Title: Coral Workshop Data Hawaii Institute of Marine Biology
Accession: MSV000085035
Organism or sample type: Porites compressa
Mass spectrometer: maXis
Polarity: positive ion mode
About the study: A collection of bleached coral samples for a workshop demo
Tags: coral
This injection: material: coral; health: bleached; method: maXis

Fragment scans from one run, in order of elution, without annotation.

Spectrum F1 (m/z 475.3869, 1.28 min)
1. 149.046 : 0.39
2. 202.055 : 0.27
3. 207.068 : 0.70
4. 223.066 : 1.00
5. 224.067 : 0.25
6. 225.076 : 0.19
7. 226.083 : 0.19
8. 226.926 : 0.18
9. 298.911 : 0.21
10. 452.896 : 0.19

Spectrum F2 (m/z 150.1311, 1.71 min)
1. 97.960 : 0.09
2. 106.069 : 0.08
3. 120.082 : 0.14
4. 120.944 : 0.09
5. 122.098 : 0.09
6. 134.099 : 0.27
7. 134.945 : 0.09
8. 135.105 : 1.00
9. 136.108 : 0.17
10. 148.109 : 0.09

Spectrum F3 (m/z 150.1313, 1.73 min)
1. 78.908 : 0.12
2. 91.055 : 0.27
3. 107.078 : 0.16
4. 116.932 : 0.13
5. 120.080 : 0.13
6. 132.961 : 0.11
7. 134.102 : 0.55
8. 135.104 : 1.00
9. 136.973 : 0.11
10. 150.133 : 0.24

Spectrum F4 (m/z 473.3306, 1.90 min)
1. 149.041 : 0.44
2. 200.065 : 0.32
3. 207.065 : 1.00
4. 223.063 : 0.49
5. 260.919 : 0.22
6. 268.124 : 0.21
7. 321.819 : 0.23
8. 379.858 : 0.28
9. 429.890 : 0.28
10. 433.309 : 0.22

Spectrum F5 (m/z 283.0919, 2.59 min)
1. 123.082 : 0.17
2. 136.061 : 1.00
3. 155.926 : 0.15
4. 173.944 : 0.16
5. 186.113 : 0.17
6. 198.911 : 0.21
7. 204.921 : 0.17
8. 230.930 : 0.16
9. 249.166 : 0.16
10. 252.901 : 0.18

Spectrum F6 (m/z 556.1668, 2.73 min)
1. 119.035 : 0.14
2. 129.026 : 0.12
3. 136.063 : 1.00
4. 137.065 : 0.13
5. 184.152 : 0.12
6. 207.083 : 0.15
7. 372.923 : 0.13
8. 382.367 : 0.14
9. 417.848 : 0.11
10. 497.805 : 0.12

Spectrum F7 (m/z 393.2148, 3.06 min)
1. 130.068 : 0.14
2. 210.162 : 0.12
3. 258.882 : 0.14
4. 262.061 : 0.14
5. 269.138 : 0.13
6. 289.161 : 0.15
7. 294.897 : 0.19
8. 303.903 : 0.16
9. 336.872 : 0.13
10. 393.211 : 1.00

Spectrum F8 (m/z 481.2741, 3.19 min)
1. 241.127 : 0.86
2. 298.945 : 0.82
3. 299.892 : 0.79
4. 337.383 : 0.86
5. 346.832 : 0.77
6. 365.854 : 1.00
7. 415.876 : 0.97
8. 418.853 : 0.86
9. 433.353 : 0.92
10. 458.192 : 0.85

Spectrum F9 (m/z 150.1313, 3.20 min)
1. 87.980 : 0.10
2. 107.074 : 0.12
3. 110.977 : 0.13
4. 118.067 : 0.12
5. 120.081 : 0.22
6. 128.985 : 0.13
7. 134.098 : 0.72
8. 134.939 : 0.11
9. 135.105 : 1.00
10. 150.131 : 0.25

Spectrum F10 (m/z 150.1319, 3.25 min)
1. 108.083 : 0.14
2. 118.932 : 0.16
3. 119.071 : 0.14
4. 120.082 : 0.33
5. 134.098 : 0.53
6. 135.105 : 1.00
7. 136.106 : 0.21
8. 137.974 : 0.13
9. 138.093 : 0.12
10. 150.129 : 0.13

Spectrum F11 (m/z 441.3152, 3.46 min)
1. 116.071 : 0.27
2. 120.082 : 0.12
3. 185.166 : 1.00
4. 186.167 : 0.13
5. 213.158 : 0.48
6. 229.156 : 0.15
7. 280.907 : 0.10
8. 326.862 : 0.13
9. 340.839 : 0.12
10. 348.848 : 0.10

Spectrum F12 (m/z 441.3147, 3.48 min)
1. 116.072 : 0.42
2. 117.075 : 0.28
3. 185.166 : 0.88
4. 186.168 : 0.31
5. 213.159 : 1.00
6. 214.069 : 0.18
7. 214.162 : 0.22
8. 229.159 : 0.34
9. 231.106 : 0.19
10. 300.903 : 0.18
